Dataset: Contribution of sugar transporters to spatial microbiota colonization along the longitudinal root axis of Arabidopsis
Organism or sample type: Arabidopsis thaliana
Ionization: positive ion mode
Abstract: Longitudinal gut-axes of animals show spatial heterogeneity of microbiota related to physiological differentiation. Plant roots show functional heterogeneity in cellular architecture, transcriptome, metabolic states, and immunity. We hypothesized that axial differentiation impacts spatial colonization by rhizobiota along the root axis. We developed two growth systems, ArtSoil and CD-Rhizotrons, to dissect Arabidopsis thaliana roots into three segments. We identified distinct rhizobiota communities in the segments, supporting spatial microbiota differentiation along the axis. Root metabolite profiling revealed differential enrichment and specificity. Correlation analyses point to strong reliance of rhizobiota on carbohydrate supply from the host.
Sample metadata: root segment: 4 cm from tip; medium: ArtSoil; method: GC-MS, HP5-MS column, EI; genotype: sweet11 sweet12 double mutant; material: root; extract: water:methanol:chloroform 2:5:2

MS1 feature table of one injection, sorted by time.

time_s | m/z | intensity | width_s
308 | 191.1 | 1.5e4 | 1
308 | 160.0 | 3.2e3 | 2
308 | 161.0 | 1.5e3 | 2
308 | 89.0 | 8.5e3 | 2
308 | 144.0 | 2.3e3 | 2
308 | 119.0 | 7.9e3 | 2
308 | 102.0 | 6.5e3 | 2
308 | 116.0 | 4.0e3 | 2
309 | 117.0 | 1.3e4 | 2
309 | 103.0 | 1.1e4 | 2
309 | 96.6 | 9.1e3 | 1
309 | 87.0 | 8.0e3 | 2
309 | 139.0 | 7.9e3 | 1
309 | 123.0 | 7.2e3 | 1
309 | 61.0 | 7.2e3 | 2
309 | 105.0 | 7.2e3 | 2
309 | 109.0 | 6.4e3 | 2
309 | 119.9 | 3.9e3 | 2
309 | 64.9 | 3.1e3 | 2
309 | 68.0 | 2.4e3 | 2
309 | 157.9 | 2.4e3 | 1
309 | 115.0 | 1.5e4 | 1
309 | 91.0 | 1.3e4 | 2
309 | 100.0 | 1.3e4 | 2
309 | 136.0 | 1.1e4 | 2
309 | 71.0 | 7.6e3 | 2
309 | 113.0 | 3.3e3 | 2
309 | 159.0 | 3.2e3 | 2
309 | 165.0 | 1.7e3 | 2
309 | 99.0 | 7.5e3 | 1
309 | 141.0 | 7.4e3 | 1
309 | 114.0 | 2.5e3 | 2
309 | 142.0 | 1.8e3 | 1
309 | 237.0 | 3.9e3 | 1
313 | 221.1 | 9.4e3 | 1
313 | 235.0 | 5.2e3 | 1
313 | 236.1 | 1.7e3 | 1
313 | 157.1 | 2.1e3 | 2
314 | 92.0 | 2.6e3 | 1
314 | 223.0 | 2.1e3 | 2
315 | 117.0 | 7.0e3 | 2
315 | 173.0 | 3.3e3 | 1
319 | 204.1 | 6.2e3 | 1
319 | 189.0 | 3.5e3 | 1
319 | 206.0 | 1.5e3 | 1
319 | 129.0 | 1.9e3 | 2
319 | 61.0 | 8.1e3 | 1
319 | 116.0 | 6.0e3 | 1
319 | 62.0 | 3.7e3 | 2
319 | 160.1 | 3.4e3 | 2
319 | 209.0 | 1.9e3 | 2
320 | 100.0 | 1.3e4 | 2
320 | 97.0 | 8.1e3 | 1
320 | 112.0 | 7.5e3 | 1
320 | 198.0 | 6.9e3 | 1
320 | 92.0 | 5.6e3 | 1
320 | 102.1 | 3.3e3 | 2
320 | 228.0 | 2.8e3 | 1
320 | 137.9 | 1.6e3 | 1
320 | 220.1 | 4.6e3 | 1
322 | 111.0 | 2.7e3 | 2
322 | 170.0 | 1.5e3 | 1
322 | 157.0 | 1.3e4 | 1
322 | 119.0 | 1.2e4 | 2
322 | 104.0 | 9.8e3 | 2
322 | 177.1 | 9.3e3 | 2
322 | 123.0 | 8.7e3 | 1
322 | 216.0 | 8.0e3 | 1
322 | 125.0 | 7.0e3 | 1
322 | 156.0 | 6.8e3 | 1
322 | 137.0 | 6.3e3 | 1
322 | 96.0 | 5.7e3 | 2
322 | 124.0 | 3.5e3 | 1
322 | 181.0 | 2.2e3 | 2
322 | 83.0 | 1.8e3 | 2
322 | 87.0 | 5.8e3 | 2
322 | 231.0 | 3.6e3 | 1
322 | 228.0 | 1.7e3 | 1
323 | 150.0 | 3.1e3 | 3
323 | 66.9 | 3.5e3 | 3
323 | 101.0 | 3.4e3 | 9
324 | 251.0 | 4.5e3 | 1
324 | 285.0 | 2.0e3 | 1
324 | 249.0 | 1.2e4 | 1
324 | 193.0 | 7.1e3 | 1
324 | 267.0 | 4.3e3 | 1
324 | 95.0 | 3.6e3 | 1
324 | 125.0 | 2.5e3 | 1
324 | 85.0 | 2.4e3 | 2
324 | 179.0 | 2.4e3 | 1
324 | 145.0 | 2.1e3 | 1
324 | 140.0 | 1.8e3 | 2
324 | 162.9 | 1.7e3 | 2
324 | 202.9 | 1.6e3 | 1
324 | 177.9 | 1.5e3 | 1
325 | 160.0 | 8.3e3 | 1
325 | 159.1 | 6.8e3 | 2
325 | 117.0 | 6.4e3 | 4
325 | 174.0 | 6.0e3 | 1
325 | 115.0 | 5.0e3 | 3
325 | 190.0 | 4.0e3 | 1
325 | 247.1 | 3.5e3 | 1
325 | 161.0 | 2.8e3 | 1
325 | 116.0 | 2.4e3 | 2
325 | 234.9 | 1.6e3 | 1
327 | 99.0 | 2.9e3 | 2
328 | 89.0 | 4.0e3 | 2
328 | 132.0 | 1.2e4 | 2
329 | 121.0 | 2.6e3 | 2
331 | 155.0 | 7.5e3 | 1
331 | 81.0 | 6.1e3 | 2
331 | 170.0 | 1.6e3 | 1
331 | 236.0 | 2.5e3 | 1
332 | 235.1 | 7.8e3 | 1
332 | 117.0 | 1.0e4 | 2
334 | 83.0 | 2.1e3 | 2
334 | 129.0 | 1.7e3 | 3
334 | 85.0 | 1.6e3 | 2
334 | 128.0 | 7.4e3 | 1
336 | 84.1 | 3.0e3 | 3
336 | 95.0 | 1.6e3 | 2
337 | 209.0 | 2.0e3 | 3
337 | 208.0 | 2.7e3 | 3
338 | 265.0 | 1.1e4 | 1
338 | 249.0 | 7.1e3 | 2
338 | 191.0 | 6.7e3 | 3
338 | 193.0 | 3.8e3 | 1
338 | 251.0 | 3.2e3 | 1
338 | 205.0 | 2.7e3 | 1
338 | 249.9 | 2.2e3 | 2
338 | 176.9 | 2.0e3 | 1
338 | 124.9 | 1.8e3 | 2
338 | 192.0 | 1.8e3 | 2
338 | 178.9 | 1.6e3 | 1
339 | 307.0 | 1.7e3 | 1
340 | 104.0 | 1.4e4 | 1
340 | 89.0 | 1.0e4 | 1
340 | 119.0 | 8.2e3 | 1
340 | 204.0 | 1.6e3 | 1
341 | 146.1 | 4.5e3 | 12
343 | 160.0 | 1.8e3 | 1
344 | 192.9 | 1.7e3 | 2
344 | 167.0 | 2.9e3 | 1
344 | 163.0 | 2.0e3 | 1
344 | 155.0 | 1.9e3 | 2
344 | 220.0 | 1.8e3 | 1
345 | 209.0 | 1.9e3 | 2
346 | 113.0 | 2.7e3 | 2
348 | 99.1 | 4.6e3 | 2
348 | 214.0 | 1.7e3 | 1
348 | 71.1 | 3.8e3 | 2
348 | 87.0 | 3.3e3 | 3
348 | 129.1 | 3.3e3 | 2
348 | 83.0 | 2.4e3 | 1
348 | 98.1 | 4.3e3 | 2
349 | 101.0 | 2.2e3 | 4
350 | 251.0 | 3.5e3 | 1
350 | 190.1 | 2.7e3 | 3
350 | 116.0 | 2.0e3 | 4
350 | 163.1 | 1.4e4 | 1
350 | 89.0 | 1.4e4 | 1
350 | 103.1 | 1.2e4 | 3
350 | 133.0 | 9.8e3 | 2
350 | 206.1 | 3.4e3 | 1
350 | 90.0 | 2.4e3 | 3
350 | 221.1 | 2.1e3 | 2
350 | 154.9 | 1.7e3 | 1
351 | 136.0 | 8.5e3 | 2
351 | 150.0 | 5.6e3 | 2
351 | 151.0 | 3.0e3 | 1
351 | 175.1 | 6.0e3 | 1
351 | 160.0 | 2.4e3 | 1
352 | 129.0 | 2.2e3 | 1
352 | 219.1 | 2.7e3 | 1
352 | 115.0 | 3.1e3 | 2
354 | 179.0 | 2.1e3 | 1
356 | 241.1 | 3.7e3 | 1
356 | 120.0 | 3.1e3 | 2
356 | 197.0 | 3.6e3 | 1
356 | 137.0 | 2.8e3 | 2
356 | 92.0 | 2.1e3 | 2
356 | 95.0 | 2.1e3 | 2
356 | 112.0 | 1.8e3 | 2
356 | 99.0 | 1.7e3 | 2
356 | 68.1 | 1.7e3 | 1
356 | 122.0 | 1.1e4 | 1
356 | 136.0 | 8.4e3 | 2
356 | 181.0 | 3.9e3 | 2
356 | 93.0 | 2.9e3 | 2
356 | 83.0 | 2.4e3 | 2
356 | 137.9 | 1.9e3 | 1
356 | 98.0 | 1.8e3 | 2
358 | 146.1 | 3.5e3 | 14
358 | 133.0 | 1.4e4 | 2
358 | 263.0 | 1.1e4 | 1
358 | 177.0 | 1.0e4 | 1
358 | 265.0 | 9.6e3 | 1
358 | 119.0 | 5.9e3 | 2
358 | 205.0 | 5.8e3 | 1
358 | 117.0 | 5.8e3 | 2
358 | 96.0 | 4.7e3 | 2
358 | 203.0 | 4.6e3 | 1
358 | 211.0 | 4.6e3 | 2
358 | 162.9 | 4.0e3 | 1
358 | 87.0 | 3.7e3 | 4
358 | 140.0 | 3.5e3 | 1
358 | 299.1 | 3.5e3 | 2
358 | 124.0 | 3.0e3 | 2
358 | 178.9 | 2.9e3 | 1
358 | 105.0 | 2.6e3 | 5
358 | 164.9 | 2.1e3 | 2
358 | 175.9 | 2.0e3 | 1
358 | 158.9 | 1.6e3 | 1
358 | 232.9 | 1.5e3 | 1
358 | 174.9 | 3.2e3 | 1
358 | 85.0 | 2.8e3 | 2
358 | 177.9 | 2.6e3 | 1
358 | 145.0 | 2.5e3 | 1
358 | 161.0 | 1.9e3 | 1
359 | 154.0 | 5.8e3 | 1
359 | 171.1 | 4.3e3 | 1
359 | 97.1 | 4.2e3 | 2
359 | 115.0 | 4.1e3 | 3
359 | 113.1 | 3.6e3 | 2
365 | 174.0 | 5.5e3 | 1
365 | 228.1 | 5.4e3 | 1
366 | 97.1 | 4.3e3 | 2
366 | 128.0 | 5.3e3 | 2
366 | 95.0 | 1.7e3 | 4
368 | 166.0 | 5.6e3 | 1
368 | 71.1 | 3.2e3 | 3
369 | 174.1 | 8.8e3 | 1
370 | 175.0 | 2.9e3 | 2
370 | 119.0 | 5.6e3 | 2
370 | 205.0 | 4.8e3 | 1
370 | 193.0 | 1.4e4 | 1
370 | 133.0 | 1.4e4 | 2
370 | 247.0 | 1.3e4 | 1
370 | 189.0 | 1.3e4 | 1
370 | 263.0 | 9.9e3 | 1
370 | 177.0 | 9.3e3 | 1
370 | 265.0 | 8.6e3 | 1
370 | 140.1 | 7.0e3 | 1
370 | 211.0 | 4.6e3 | 1
370 | 96.0 | 4.2e3 | 2
370 | 248.0 | 4.2e3 | 1
370 | 249.0 | 4.1e3 | 1
370 | 162.9 | 3.7e3 | 1
370 | 203.0 | 3.7e3 | 2
370 | 87.0 | 3.5e3 | 2
370 | 190.0 | 3.4e3 | 1
370 | 124.0 | 2.9e3 | 2
370 | 85.1 | 2.9e3 | 2
370 | 164.9 | 2.1e3 | 1
370 | 176.0 | 1.6e3 | 2
370 | 124.8 | 1.5e3 | 1
370 | 160.9 | 1.5e3 | 2
370 | 145.0 | 3.9e3 | 1
370 | 140.8 | 2.4e3 | 2
370 | 185.0 | 6.5e3 | 2
370 | 187.0 | 3.6e3 | 1
370 | 104.0 | 2.7e3 | 2
370 | 186.0 | 2.3e3 | 2
370 | 256.0 | 2.0e3 | 2
372 | 100.0 | 5.2e3 | 2
373 | 101.0 | 4.9e3 | 2
373 | 115.0 | 3.1e3 | 2
373 | 88.9 | 2.9e3 | 2
373 | 88.0 | 1.2e4 | 1
373 | 102.0 | 4.4e3 | 1
373 | 129.0 | 3.6e3 | 2
373 | 87.0 | 3.5e3 | 1
373 | 203.0 | 2.3e3 | 1
373 | 175.0 | 2.0e3 | 1
374 | 128.0 | 2.9e3 | 4
376 | 174.1 | 7.3e3 | 1
376 | 186.0 | 5.4e3 | 2
376 | 170.0 | 3.2e3 | 1
376 | 244.1 | 2.5e3 | 2
376 | 120.0 | 2.5e3 | 2
377 | 221.0 | 5.6e3 | 1
377 | 222.0 | 2.0e3 | 1
377 | 197.1 | 2.2e3 | 2
377 | 251.0 | 2.6e3 | 2
378 | 146.1 | 3.0e3 | 2
378 | 83.0 | 1.5e3 | 2
379 | 117.0 | 1.3e4 | 1
379 | 132.0 | 7.0e3 | 2
379 | 145.0 | 2.3e3 | 1
379 | 116.0 | 1.6e3 | 2
379 | 129.0 | 4.2e3 | 1
380 | 105.0 | 2.9e3 | 3
382 | 103.0 | 6.0e3 | 2
382 | 117.0 | 4.9e3 | 2
382 | 179.0 | 2.9e3 | 1
382 | 162.0 | 2.8e3 | 2
382 | 133.0 | 1.4e4 | 1
382 | 161.1 | 1.0e4 | 1
382 | 178.1 | 6.5e3 | 1
382 | 81.1 | 4.2e3 | 1
382 | 95.0 | 1.9e3 | 2
386 | 173.1 | 3.7e3 | 1
387 | 129.0 | 2.9e3 | 2
387 | 201.1 | 1.1e4 | 1
387 | 160.1 | 6.6e3 | 1
387 | 117.0 | 6.2e3 | 2
387 | 98.1 | 4.0e3 | 1
387 | 146.1 | 3.3e3 | 4
387 | 144.0 | 2.9e3 | 2
387 | 145.0 | 5.3e3 | 1
387 | 83.1 | 2.9e3 | 2
390 | 154.0 | 6.5e3 | 1
391 | 146.1 | 3.2e3 | 2
391 | 170.0 | 2.6e3 | 1
391 | 217.1 | 6.5e3 | 1
391 | 102.0 | 3.1e3 | 2
394 | 154.0 | 1.2e4 | 1
394 | 173.0 | 1.7e3 | 2
394 | 311.0 | 2.6e3 | 1
397 | 67.0 | 2.4e3 | 2
397 | 159.1 | 1.0e4 | 1
397 | 145.1 | 9.8e3 | 2
397 | 117.0 | 9.2e3 | 2
397 | 129.0 | 7.4e3 | 1
397 | 143.0 | 5.9e3 | 2
397 | 115.0 | 5.6e3 | 1
397 | 160.1 | 4.5e3 | 1
397 | 109.1 | 4.3e3 | 1
397 | 111.0 | 3.6e3 | 1
397 | 173.0 | 3.0e3 | 1
397 | 144.0 | 1.8e3 | 1
397 | 113.1 | 8.0e3 | 1
397 | 146.0 | 3.2e3 | 4
397 | 95.0 | 1.9e3 | 2
398 | 71.0 | 2.5e3 | 3
399 | 105.0 | 3.2e3 | 4
400 | 136.9 | 1.5e3 | 2
400 | 151.0 | 1.1e4 | 1
400 | 152.0 | 5.0e3 | 1
400 | 274.0 | 4.1e3 | 1
400 | 81.0 | 1.8e3 | 4
400 | 89.0 | 1.8e3 | 2
401 | 98.0 | 2.1e3 | 2
401 | 83.0 | 1.6e3 | 2
401 | 82.0 | 2.0e3 | 1
401 | 190.1 | 7.6e3 | 2
401 | 100.0 | 4.9e3 | 2
401 | 218.1 | 4.5e3 | 1
401 | 191.0 | 3.2e3 | 2
401 | 94.0 | 2.7e3 | 1
401 | 127.9 | 1.9e3 | 2
401 | 114.0 | 1.9e3 | 2
401 | 95.0 | 1.8e3 | 2
402 | 204.0 | 4.3e3 | 1
407 | 155.0 | 1.7e3 | 2
410 | 198.0 | 2.0e3 | 1
410 | 214.0 | 4.8e3 | 2
410 | 170.0 | 2.2e3 | 2
410 | 146.1 | 2.3e3 | 3
410 | 120.0 | 1.9e3 | 2
411 | 205.0 | 1.4e4 | 1
411 | 88.0 | 1.2e4 | 2
411 | 133.2 | 7.5e3 | 2
411 | 151.0 | 6.4e3 | 1
411 | 193.0 | 3.7e3 | 2
411 | 188.9 | 3.1e3 | 1
411 | 104.0 | 2.4e3 | 2
411 | 119.0 | 2.2e3 | 2
411 | 211.0 | 1.9e3 | 1
411 | 136.9 | 1.8e3 | 2
411 | 194.9 | 1.6e3 | 2
411 | 182.9 | 1.5e3 | 2
412 | 103.0 | 6.6e3 | 2
412 | 209.0 | 5.4e3 | 1
412 | 191.0 | 4.9e3 | 1
412 | 176.0 | 2.6e3 | 2
412 | 165.9 | 2.1e3 | 1
412 | 105.9 | 4.5e3 | 2
412 | 204.1 | 3.5e3 | 2
412 | 85.0 | 1.7e3 | 2
412 | 71.0 | 3.8e3 | 2
412 | 113.1 | 2.5e3 | 2
412 | 126.1 | 1.4e4 | 2
412 | 96.1 | 1.3e4 | 2
412 | 124.1 | 1.0e4 | 1
412 | 81.1 | 8.9e3 | 2
412 | 95.1 | 8.9e3 | 2
412 | 138.1 | 8.5e3 | 1
412 | 67.0 | 8.5e3 | 2
412 | 141.1 | 6.7e3 | 2
412 | 94.1 | 6.6e3 | 1
412 | 80.1 | 6.5e3 | 2
412 | 68.1 | 5.5e3 | 1
412 | 111.1 | 4.7e3 | 2
412 | 93.0 | 3.8e3 | 2
412 | 101.1 | 3.2e3 | 2
412 | 121.1 | 2.9e3 | 2
412 | 114.0 | 2.8e3 | 1
412 | 65.0 | 1.8e3 | 2
413 | 82.1 | 1.4e4 | 2
